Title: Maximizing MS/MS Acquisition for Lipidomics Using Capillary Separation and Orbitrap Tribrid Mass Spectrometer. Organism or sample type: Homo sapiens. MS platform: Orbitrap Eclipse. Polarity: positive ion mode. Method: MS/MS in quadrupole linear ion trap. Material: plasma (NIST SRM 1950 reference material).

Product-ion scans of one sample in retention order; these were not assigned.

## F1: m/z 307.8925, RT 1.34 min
MZ           Intensity
-------------------------
56.986       68
58.929       57
86.896       21
90.994       100
101.000      90
120.924      45
121.989      35
129.106      23
173.137      21
214.177      29

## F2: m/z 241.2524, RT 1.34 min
MZ           Intensity
-------------------------
54.978       71
56.962       99
68.992       83
83.077       92
97.047       61
109.081      91
123.064      61
196.965      92
213.169      79
223.106      100

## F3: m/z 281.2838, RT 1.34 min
MZ           Intensity
-------------------------
57.007       40
68.948       32
72.965       66
91.105       86
94.944       38
109.122      31
151.011      51
263.044      30
264.826      52
267.062      100

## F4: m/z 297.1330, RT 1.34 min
MZ           Intensity
-------------------------
56.941       32
72.932       22
85.058       25
90.923       28
98.940       32
226.068      25
227.100      51
228.056      100
229.920      19
284.088      25

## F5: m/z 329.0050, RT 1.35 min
MZ           Intensity
-------------------------
91.031       100
98.925       31
148.958      62
223.141      14
225.074      10
227.005      8
241.191      23
249.142      14
267.272      10
277.117      11

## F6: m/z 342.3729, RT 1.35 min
MZ           Intensity
-------------------------
57.022       47
71.027       36
73.061       24
83.101       15
85.009       20
91.093       30
99.119       100
99.853       29
313.883      14
324.258      13

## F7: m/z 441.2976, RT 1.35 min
MZ           Intensity
-------------------------
58.985       22
99.036       100
100.045      23
102.041      13
202.171      11
234.194      13
251.111      10
335.210      11
353.051      40
398.055      13

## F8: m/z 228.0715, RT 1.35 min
MZ           Intensity
-------------------------
54.914       100
55.930       73
56.994       24
59.932       27
66.982       23
73.004       31
83.088       53
84.046       49
95.079       27
109.125      24

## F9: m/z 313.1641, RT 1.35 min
MZ           Intensity
-------------------------
54.934       75
56.927       4
81.087       37
91.025       100
92.017       59
99.080       11
148.981      38
149.916      32
225.086      81

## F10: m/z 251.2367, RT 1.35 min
MZ           Intensity
-------------------------
56.925       16
58.895       100
94.962       9
98.996       16
120.022      6
148.969      30
153.121      6
177.142      4
232.967      10

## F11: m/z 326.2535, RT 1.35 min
MZ           Intensity
-------------------------
56.961       36
58.957       100
71.028       28
88.093       38
89.002       22
117.037      18
121.094      24
175.142      22
182.979      32
239.100      14

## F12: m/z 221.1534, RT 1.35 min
MZ           Intensity
-------------------------
72.967       15
74.938       6
91.062       13
93.036       9
149.009      100
177.045      8
209.004      7
